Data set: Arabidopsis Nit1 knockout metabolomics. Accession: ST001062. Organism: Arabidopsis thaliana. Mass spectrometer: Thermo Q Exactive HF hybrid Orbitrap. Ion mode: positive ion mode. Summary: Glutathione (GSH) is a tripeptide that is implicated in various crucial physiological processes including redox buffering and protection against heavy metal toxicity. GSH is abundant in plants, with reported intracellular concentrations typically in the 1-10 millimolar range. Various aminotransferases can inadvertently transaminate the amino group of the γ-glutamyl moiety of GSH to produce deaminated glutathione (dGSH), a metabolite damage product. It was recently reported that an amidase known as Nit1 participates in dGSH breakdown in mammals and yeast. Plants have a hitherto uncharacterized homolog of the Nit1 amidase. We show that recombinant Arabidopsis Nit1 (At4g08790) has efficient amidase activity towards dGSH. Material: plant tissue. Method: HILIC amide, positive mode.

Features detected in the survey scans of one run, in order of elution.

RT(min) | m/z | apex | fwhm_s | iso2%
5.55 | 129.1023 | 2.8e6 | 25 | -
5.55 | 112.0869 | 2.7e6 | 2 | -
5.55 | 544.2759 | 2.2e6 | 2 | -
5.55 | 87.8484 | 2.2e6 | 4 | -
5.55 | 88.3040 | 2.2e6 | 4 | -
5.55 | 307.1226 | 1.6e6 | 4 | -
5.55 | 407.2026 | 1.2e6 | 2 | -
5.56 | 333.1295 | 6.2e6 | 2 | -
5.56 | 87.0744 | 2.8e6 | 4 | -
5.56 | 178.0505 | 1.5e6 | 7 | -
5.56 | 92.0369 | 1.4e6 | 4 | -
5.56 | 319.1138 | 1.2e6 | 3 | -
5.56 | 90.5343 | 1.1e6 | 4 | -
5.56 | 89.0728 | 8.3e6 | 5 | -
5.56 | 89.0940 | 2.8e6 | 4 | -
5.56 | 87.8497 | 2.6e6 | 5 | -
5.56 | 88.3027 | 2.4e6 | 5 | -
5.56 | 534.4155 | 1.4e6 | 5 | -
5.57 | 322.1687 | 3.1e6 | 3 | -
5.57 | 283.2384 | 1.1e6 | 5 | -
5.57 | 235.1004 | 9.8e5 | 2 | -
5.58 | 301.1584 | 3.1e6 | 5 | -
5.58 | 87.0752 | 2.4e6 | 4 | -
5.59 | 461.1449 | 1.3e6 | 2 | -
5.61 | 406.1711 | 9.9e5 | 3 | -
5.61 | 614.2449 | 9.4e5 | 2 | -
5.61 | 297.0584 | 8.3e6 | 3 | -
5.61 | 313.0322 | 4.0e6 | 4 | -
5.61 | 374.0764 | 3.1e6 | 3 | -
5.61 | 518.2066 | 3.1e6 | 6 | -
5.61 | 212.0234 | 2.3e6 | 3 | -
5.61 | 131.0947 | 1.6e6 | 4 | -
5.61 | 538.1329 | 1.4e6 | 3 | -
5.61 | 396.0584 | 1.2e6 | 3 | -
5.61 | 69.2900 | 1.1e6 | 4 | -
5.61 | 160.0759 | 1.0e6 | 3 | -
5.61 | 500.1770 | 9.6e5 | 3 | -
5.62 | 145.0496 | 2.1e6 | 4 | -
5.63 | 207.0654 | 8.3e6 | 3 | -
5.63 | 379.0429 | 6.0e6 | 3 | 6
5.63 | 287.1104 | 5.0e6 | 3 | -
5.63 | 303.0843 | 3.7e6 | 3 | -
5.63 | 229.1073 | 3.1e6 | 4 | -
5.63 | 368.1919 | 2.9e6 | 3 | -
5.63 | 312.1291 | 2.5e6 | 5 | -
5.63 | 363.0690 | 2.4e6 | 3 | -
5.63 | 320.1343 | 1.5e6 | 5 | -
5.63 | 85.0285 | 1.3e6 | 3 | -
5.63 | 491.1662 | 1.2e6 | 2 | -
5.63 | 163.0602 | 1.2e6 | 3 | -
5.63 | 146.9804 | 1.0e6 | 7 | -
5.64 | 156.1133 | 4.5e6 | 3 | -
5.64 | 179.0738 | 3.4e6 | 3 | -
5.64 | 161.0632 | 2.4e6 | 3 | -
5.64 | 118.0863 | 2.0e6 | 5 | -
5.64 | 298.1149 | 1.8e6 | 3 | -
5.64 | 386.1448 | 1.3e6 | 3 | -
5.64 | 363.1086 | 1.3e6 | 2 | -
5.65 | 466.2932 | 3.4e6 | 3 | -
5.65 | 452.1301 | 1.9e6 | 3 | -
5.66 | 89.0791 | 6.4e6 | 3 | -
5.66 | 219.1528 | 2.7e6 | 4 | 4
5.66 | 113.0476 | 2.6e6 | 2 | -
5.66 | 268.1039 | 2.0e6 | 3 | 10
5.66 | 534.2339 | 1.7e6 | 4 | -
5.67 | 430.1568 | 1.2e6 | 4 | 20
5.67 | 584.2336 | 1.0e6 | 2 | -
5.67 | 187.1555 | 1.4e6 | 4 | -
5.67 | 611.2199 | 1.1e6 | 2 | -
5.68 | 113.0476 | 3.8e6 | 2 | -
5.68 | 224.0911 | 3.4e6 | 2 | -
5.68 | 95.0241 | 1.7e6 | 4 | -
5.70 | 568.2506 | 5.1e6 | 2 | 6
5.70 | 156.1133 | 4.4e6 | 2 | -
5.70 | 614.2450 | 2.0e6 | 3 | -
5.70 | 120.1020 | 1.5e6 | 8 | -
5.70 | 319.1074 | 1.0e6 | 2 | -
5.70 | 516.1804 | 2.3e6 | 3 | -
5.70 | 439.1967 | 2.2e6 | 3 | -
5.70 | 436.2234 | 1.7e6 | 2 | -
5.70 | 127.0866 | 1.0e6 | 4 | -
5.71 | 250.1287 | 5.8e6 | 6 | -
5.71 | 191.1431 | 3.6e6 | 3 | -
5.71 | 474.2338 | 2.7e6 | 4 | -
5.71 | 237.1124 | 2.6e6 | 3 | -
5.71 | 208.0640 | 2.3e6 | 3 | -
5.71 | 490.2286 | 2.3e6 | 5 | -
5.71 | 163.0397 | 1.8e6 | 2 | -
5.71 | 473.2021 | 1.8e6 | 4 | -
5.71 | 318.1551 | 1.4e6 | 3 | -
5.71 | 225.1486 | 1.3e6 | 4 | -
5.71 | 133.1013 | 9.8e5 | 3 | -
5.72 | 74.0601 | 5.6e6 | 4 | -
5.73 | 616.0861 | 6.2e6 | 3 | 19
5.73 | 114.0373 | 4.5e6 | 3 | 2
5.73 | 163.0401 | 4.4e6 | 3 | 37
5.73 | 422.0610 | 3.1e6 | 3 | 12
5.73 | 294.1008 | 2.1e6 | 3 | -
5.73 | 212.0590 | 1.5e6 | 3 | -
5.73 | 81.0216 | 1.3e6 | 3 | -
5.73 | 85.5241 | 1.1e6 | 3 | -
5.73 | 504.1572 | 1.0e6 | 4 | -
5.74 | 82.0652 | 2.6e6 | 3 | -
5.74 | 130.0686 | 2.1e6 | 3 | -
5.74 | 232.1196 | 1.1e6 | 24 | -
5.75 | 422.1659 | 1.9e6 | 3 | -
5.75 | 309.0829 | 1.5e6 | 3 | -
5.75 | 87.0264 | 1.4e6 | 3 | -
5.75 | 178.0357 | 9.9e5 | 4 | -
5.75 | 209.1539 | 1.9e6 | 6 | -
5.75 | 147.0765 | 1.5e6 | 4 | -
5.76 | 272.1131 | 2.6e6 | 3 | -
5.76 | 302.1238 | 1.0e6 | 6 | -
5.77 | 104.1071 | 4.9e6 | 5 | -
5.77 | 170.1177 | 1.6e6 | 28 | -
5.77 | 595.1663 | 1.6e6 | 4 | 10
5.78 | 155.1180 | 1.0e6 | 3 | -
5.78 | 156.1133 | 3.4e6 | 2 | -
5.78 | 835.5328 | 1.2e6 | 2 | 11
5.78 | 463.1239 | 1.2e6 | 4 | -
5.79 | 573.4882 | 5.9e6 | 3 | -
5.79 | 575.5040 | 5.3e6 | 2 | 10
5.79 | 305.0870 | 4.0e6 | 6 | -
5.79 | 631.2767 | 3.1e6 | 3 | -
5.79 | 850.5446 | 2.6e6 | 3 | -
5.79 | 852.5593 | 2.1e6 | 2 | 14
5.79 | 143.0340 | 2.0e6 | 6 | -
5.79 | 833.5182 | 1.4e6 | 3 | -
5.79 | 492.2081 | 1.0e6 | 2 | -
5.80 | 388.1606 | 6.8e6 | 3 | 3
5.80 | 343.0885 | 2.2e6 | 3 | 9
5.80 | 235.1191 | 1.7e6 | 3 | -
5.80 | 116.1071 | 1.4e6 | 4 | -
5.81 | 158.0272 | 4.9e6 | 8 | -
5.81 | 119.0163 | 3.9e6 | 5 | -
5.81 | 298.1499 | 1.7e6 | 12 | -
5.82 | 490.2287 | 2.4e6 | 3 | -
5.82 | 152.0740 | 2.0e6 | 1 | -
5.82 | 530.2025 | 2.1e6 | 3 | -
5.82 | 141.0005 | 1.9e6 | 26 | -
5.82 | 263.1791 | 1.2e6 | 4 | -
5.84 | 152.0741 | 5.1e6 | 3 | 5
5.84 | 409.1109 | 2.0e6 | 3 | -
5.84 | 338.1237 | 1.8e6 | 3 | -
5.84 | 500.1767 | 1.4e6 | 3 | -
5.84 | 425.0847 | 1.3e6 | 3 | -
5.84 | 538.1324 | 1.0e6 | 3 | -
5.84 | 180.0868 | 1.0e6 | 3 | -
5.85 | 312.1080 | 7.3e6 | 4 | 2
5.85 | 144.0656 | 3.7e6 | 3 | -
5.86 | 265.1185 | 1.5e6 | 4 | -
5.86 | 381.2023 | 1.3e6 | 3 | -
5.86 | 446.1659 | 1.1e6 | 3 | -
5.86 | 146.9804 | 1.0e6 | 14 | -
5.86 | 422.2024 | 9.6e5 | 4 | -
5.87 | 100.0758 | 8.0e6 | 10 | -
5.87 | 116.0707 | 1.1e6 | 12 | -
5.88 | 102.1279 | 2.0e6 | 15 | -
5.89 | 158.0813 | 8.1e6 | 5 | -
5.89 | 156.1133 | 5.7e6 | 6 | -
5.89 | 501.1872 | 3.4e6 | 3 | -
5.89 | 144.9823 | 2.3e6 | 12 | -
5.89 | 384.1656 | 1.5e6 | 5 | -
5.89 | 471.1768 | 1.4e6 | 3 | -
5.89 | 134.0635 | 1.3e6 | 3 | -
5.89 | 254.1249 | 1.0e6 | 3 | -
5.89 | 358.1498 | 5.0e6 | 5 | 3
5.89 | 172.1193 | 2.5e6 | 3 | -
5.89 | 339.1078 | 2.2e6 | 5 | -
5.89 | 633.2925 | 2.0e6 | 3 | 10
5.89 | 314.0920 | 1.8e6 | 3 | -
5.89 | 277.1284 | 1.6e6 | 5 | -
5.89 | 471.1980 | 1.1e6 | 7 | -
5.89 | 386.2027 | 9.7e5 | 4 | -
5.90 | 165.0945 | 8.1e6 | 3 | 4
5.90 | 327.1475 | 4.0e6 | 3 | 3
5.90 | 172.0969 | 2.4e6 | 5 | -
5.90 | 374.1448 | 1.8e6 | 3 | -
5.90 | 102.0915 | 1.2e6 | 4 | -
5.92 | 112.0394 | 2.0e6 | 4 | -
5.92 | 66.1279 | 1.8e6 | 3 | -
5.92 | 433.1132 | 6.2e6 | 3 | 4
5.92 | 287.0552 | 2.6e6 | 3 | -
5.92 | 309.1572 | 2.3e6 | 2 | -
5.92 | 552.2081 | 2.0e6 | 3 | -
5.92 | 130.0976 | 1.1e6 | 4 | -
5.92 | 130.0500 | 9.7e5 | 16 | -
5.92 | 367.1689 | 9.6e5 | 4 | -
5.93 | 363.0690 | 8.2e6 | 3 | -
5.93 | 235.1444 | 2.2e6 | 3 | -
5.93 | 148.0605 | 1.6e6 | 7 | -
5.93 | 305.1501 | 1.5e6 | 3 | -
5.93 | 236.1316 | 1.4e6 | 3 | -
5.93 | 424.1817 | 1.3e6 | 4 | -
5.93 | 541.3588 | 1.0e6 | 3 | -
5.93 | 371.1454 | 9.9e5 | 2 | -
5.93 | 385.1245 | 9.8e5 | 6 | -
5.93 | 539.3435 | 9.7e5 | 2 | -
5.94 | 703.1490 | 3.1e6 | 3 | 12
5.94 | 340.0793 | 2.2e6 | 3 | -
5.94 | 219.1160 | 1.0e6 | 2 | -
5.96 | 354.1761 | 7.8e6 | 3 | -
5.96 | 175.0391 | 6.5e6 | 4 | -
5.96 | 175.1483 | 4.9e6 | 3 | -
5.96 | 147.0442 | 3.8e6 | 4 | -
5.96 | 119.0493 | 2.0e6 | 4 | -
5.96 | 91.0543 | 1.8e6 | 4 | -
5.96 | 193.1414 | 1.1e6 | 3 | -
5.96 | 100.0759 | 7.0e6 | 2 | -
5.96 | 130.0652 | 4.1e6 | 2 | -
5.96 | 383.1275 | 2.7e6 | 2 | -
5.97 | 325.1398 | 1.0e6 | 2 | -
5.98 | 500.1555 | 3.4e6 | 3 | -
5.98 | 245.1862 | 2.4e6 | 4 | -
5.98 | 366.1011 | 2.4e6 | 3 | -
5.98 | 558.1909 | 2.3e6 | 2 | 22
5.98 | 221.0845 | 2.2e6 | 3 | -
5.98 | 381.2022 | 2.0e6 | 3 | -
5.98 | 344.1026 | 1.5e6 | 3 | -
5.98 | 365.0930 | 1.4e6 | 2 | -
5.98 | 396.1382 | 1.3e6 | 2 | -
5.98 | 496.1058 | 5.4e6 | 2 | -
5.98 | 479.0792 | 4.4e6 | 2 | -
5.98 | 381.1118 | 3.9e6 | 3 | -
5.98 | 478.2128 | 2.7e6 | 2 | -
5.98 | 119.0526 | 2.4e6 | 4 | -
5.98 | 99.7784 | 1.7e6 | 2 | -
5.98 | 99.7805 | 1.2e6 | 2 | -
5.99 | 448.2023 | 2.8e6 | 2 | -
5.99 | 219.0590 | 1.5e6 | 3 | -
5.99 | 380.1040 | 1.4e6 | 3 | -
6.00 | 528.1805 | 1.2e6 | 3 | -
6.00 | 117.0574 | 1.0e6 | 4 | -
6.01 | 483.1219 | 3.6e6 | 3 | 7
6.01 | 449.0686 | 3.5e6 | 3 | -
6.01 | 418.1918 | 2.0e6 | 2 | -
6.01 | 174.0373 | 1.3e6 | 3 | -
6.01 | 92.2759 | 1.1e6 | 3 | -
6.01 | 304.0424 | 1.0e6 | 3 | -
6.02 | 485.1658 | 7.5e6 | 5 | 6
6.02 | 355.1867 | 5.6e6 | 2 | -
6.02 | 377.1459 | 2.9e6 | 3 | -
6.02 | 470.1451 | 2.7e6 | 3 | -
6.02 | 498.1697 | 2.3e6 | 2 | -
6.02 | 351.1014 | 2.0e6 | 3 | -
6.02 | 189.0483 | 1.7e6 | 3 | -
6.02 | 321.1446 | 1.4e6 | 5 | -
6.02 | 350.0936 | 1.3e6 | 3 | -
6.03 | 498.0929 | 5.6e6 | 2 | -
6.03 | 418.1361 | 2.0e6 | 3 | -
6.03 | 386.1451 | 1.2e6 | 12 | -
6.03 | 432.1506 | 1.0e6 | 3 | -
6.03 | 328.0886 | 2.6e6 | 3 | -
6.03 | 90.0915 | 1.6e6 | 4 | -
6.03 | 543.2061 | 9.8e5 | 2 | -
6.04 | 104.1071 | 2.8e6 | 10 | -
6.04 | 352.1605 | 1.2e6 | 3 | -
6.05 | 279.1342 | 7.7e6 | 5 | -
6.05 | 387.1400 | 2.4e6 | 2 | -
6.05 | 388.1242 | 2.4e6 | 3 | -
6.05 | 234.0988 | 1.8e6 | 3 | -
6.05 | 635.2714 | 1.5e6 | 3 | -
6.05 | 144.9823 | 1.4e6 | 13 | -
6.05 | 148.0606 | 1.3e6 | 10 | -
6.06 | 502.1924 | 7.6e6 | 3 | 5
6.06 | 88.0758 | 6.7e6 | 12 | -
6.06 | 367.1690 | 3.0e6 | 4 | -
6.06 | 532.2183 | 2.4e6 | 4 | 4
6.06 | 141.0869 | 2.3e6 | 4 | -
6.06 | 363.0691 | 1.7e6 | 5 | -
6.06 | 530.2249 | 1.6e6 | 3 | -
6.06 | 139.0839 | 1.0e6 | 4 | -
6.07 | 507.1479 | 5.6e6 | 3 | 4
6.07 | 523.1218 | 5.0e6 | 3 | 11
6.07 | 529.2035 | 1.2e6 | 3 | -
6.07 | 684.2507 | 1.0e6 | 3 | -
6.08 | 325.1033 | 4.0e6 | 2 | -
6.08 | 160.1332 | 1.6e6 | 1 | -
6.09 | 379.0430 | 4.0e6 | 5 | -
6.09 | 595.1663 | 2.1e6 | 3 | -
6.09 | 249.0728 | 1.0e6 | 3 | -
6.09 | 516.1804 | 4.2e6 | 3 | 5
6.09 | 156.1133 | 4.1e6 | 3 | -
6.09 | 400.1472 | 1.4e6 | 3 | -
6.10 | 418.1361 | 5.7e6 | 2 | -
6.10 | 355.1868 | 2.8e6 | 3 | -
6.10 | 568.2605 | 1.4e6 | 2 | -
6.10 | 348.2749 | 1.3e6 | 3 | -
6.10 | 573.2159 | 1.2e6 | 2 | -
6.10 | 360.1081 | 1.1e6 | 2 | -
6.10 | 60.0559 | 9.4e5 | 6 | -
6.11 | 262.1190 | 2.4e6 | 2 | -
6.11 | 356.1343 | 2.4e6 | 3 | -
6.11 | 360.1657 | 1.8e6 | 3 | -
6.11 | 334.1500 | 1.3e6 | 2 | -
6.11 | 563.1700 | 1.1e6 | 3 | -
6.11 | 140.0344 | 9.7e5 | 2 | -
6.12 | 340.1429 | 1.5e6 | 3 | 48
6.12 | 232.1197 | 1.3e6 | 6 | -
6.12 | 279.1706 | 9.8e5 | 3 | -
6.13 | 170.0926 | 2.2e6 | 3 | -
6.13 | 174.1370 | 2.1e6 | 3 | -
6.13 | 540.1273 | 1.8e6 | 5 | -
6.13 | 501.1872 | 1.7e6 | 2 | -
6.13 | 114.0915 | 1.3e6 | 3 | -
6.13 | 153.0408 | 1.6e6 | 3 | -
6.13 | 487.1927 | 1.3e6 | 2 | -
6.13 | 323.1175 | 9.9e5 | 3 | -
6.14 | 100.0758 | 7.8e6 | 2 | -
6.14 | 118.0976 | 1.7e6 | 3 | -
6.15 | 566.2449 | 1.7e6 | 2 | -
6.15 | 328.1368 | 1.2e6 | 2 | -
6.15 | 587.1741 | 1.0e6 | 2 | -
6.15 | 395.1777 | 1.0e6 | 3 | -
6.16 | 561.2196 | 3.6e6 | 2 | 7
6.16 | 502.1713 | 3.2e6 | 5 | -
6.16 | 472.1611 | 3.1e6 | 5 | -
6.16 | 497.0899 | 2.6e6 | 2 | -
6.16 | 156.1133 | 2.1e6 | 4 | -
6.16 | 471.1436 | 2.0e6 | 3 | -
6.16 | 462.1398 | 1.4e6 | 2 | -
6.16 | 309.0907 | 1.0e6 | 3 | -
6.17 | 417.1330 | 3.1e6 | 2 | -
6.17 | 118.0863 | 1.8e6 | 11 | -
6.17 | 310.1652 | 1.3e6 | 3 | -
6.18 | 120.1020 | 2.8e6 | 3 | -
6.19 | 234.0199 | 7.3e6 | 3 | -
6.19 | 413.1027 | 2.5e6 | 2 | -
6.19 | 218.0458 | 1.6e6 | 4 | -
6.19 | 270.1549 | 1.1e6 | 2 | -
6.20 | 374.1448 | 6.0e6 | 2 | -
6.20 | 158.0271 | 4.5e6 | 4 | -
6.20 | 245.1318 | 1.4e6 | 2 | -
6.20 | 239.1125 | 1.2e6 | 4 | -
6.21 | 422.1625 | 2.8e6 | 2 | -
6.21 | 87.0681 | 2.6e6 | 1 | -
6.21 | 196.0933 | 1.7e6 | 2 | -
6.22 | 196.0123 | 6.1e6 | 3 | -
6.22 | 196.0867 | 4.8e6 | 5 | -
6.22 | 196.0380 | 2.5e6 | 6 | -
6.22 | 391.1843 | 2.2e6 | 4 | -
6.22 | 642.4040 | 1.7e6 | 5 | -
6.23 | 152.0376 | 5.0e6 | 4 | -
6.23 | 114.0915 | 4.9e6 | 5 | -
6.23 | 192.7523 | 4.5e6 | 5 | -
6.23 | 199.4617 | 4.3e6 | 5 | -
6.23 | 98.0307 | 2.2e6 | 4 | -
6.23 | 65.1302 | 1.4e6 | 4 | -
6.23 | 781.2335 | 9.7e5 | 3 | -
6.24 | 65.1291 | 2.6e6 | 4 | -
6.25 | 400.7439 | 2.7e6 | 6 | -
6.25 | 98.0288 | 2.7e6 | 5 | -
6.25 | 381.8388 | 2.5e6 | 5 | -
6.25 | 67.2054 | 2.3e6 | 4 | -
6.26 | 87.0683 | 4.7e6 | 6 | -
6.26 | 196.8193 | 4.2e6 | 4 | -
6.26 | 195.3129 | 4.2e6 | 5 | -
6.26 | 395.1117 | 4.0e6 | 3 | -
6.26 | 373.1824 | 3.7e6 | 2 | -
6.26 | 215.0866 | 3.4e6 | 6 | -
6.26 | 389.0067 | 2.5e6 | 4 | -
6.26 | 393.2506 | 2.3e6 | 2 | -
6.26 | 98.2789 | 1.9e6 | 4 | -
6.26 | 98.2770 | 1.9e6 | 4 | -
6.26 | 283.1322 | 1.8e6 | 3 | -
6.26 | 195.3088 | 3.1e6 | 5 | -
6.26 | 196.8235 | 3.0e6 | 5 | -
6.26 | 393.2639 | 2.2e6 | 2 | -
6.27 | 196.1164 | 3.9e6 | 3 | -
6.27 | 199.0714 | 1.8e6 | 6 | -
6.28 | 364.1241 | 1.5e6 | 2 | -
6.29 | 310.1654 | 8.0e6 | 3 | -
6.29 | 199.4587 | 2.0e6 | 5 | -
6.30 | 86.0602 | 1.2e6 | 4 | -
6.32 | 256.1392 | 8.6e6 | 4 | -
6.32 | 145.0497 | 1.5e6 | 3 | -
6.32 | 308.1574 | 1.4e6 | 2 | -
6.32 | 196.0442 | 1.3e6 | 3 | -
6.32 | 299.1274 | 1.2e6 | 5 | -
6.32 | 85.0285 | 1.1e6 | 5 | -
6.32 | 132.1020 | 1.0e6 | 2 | -
6.32 | 239.1126 | 5.1e6 | 4 | -
6.32 | 118.0863 | 1.4e6 | 3 | -
6.32 | 163.0603 | 9.7e5 | 2 | -
6.34 | 151.0788 | 5.7e6 | 4 | -
6.34 | 313.1317 | 4.2e6 | 4 | -
6.34 | 168.0656 | 3.8e6 | 3 | -
6.34 | 507.1642 | 1.7e6 | 4 | -
6.34 | 517.2035 | 1.5e6 | 3 | -
6.34 | 194.1543 | 1.4e6 | 31 | -
6.34 | 122.0601 | 1.2e6 | 2 | -
6.34 | 94.0652 | 9.8e5 | 2 | -
6.35 | 487.1925 | 6.7e6 | 2 | -
6.35 | 215.1504 | 4.6e6 | 3 | -
6.35 | 508.1885 | 1.5e6 | 4 | -
6.35 | 205.1007 | 5.9e6 | 3 | -
6.35 | 400.1572 | 2.6e6 | 2 | -
6.35 | 326.1271 | 1.3e6 | 4 | -
6.36 | 88.0758 | 8.3e6 | 5 | -
6.36 | 413.1026 | 5.5e6 | 9 | -
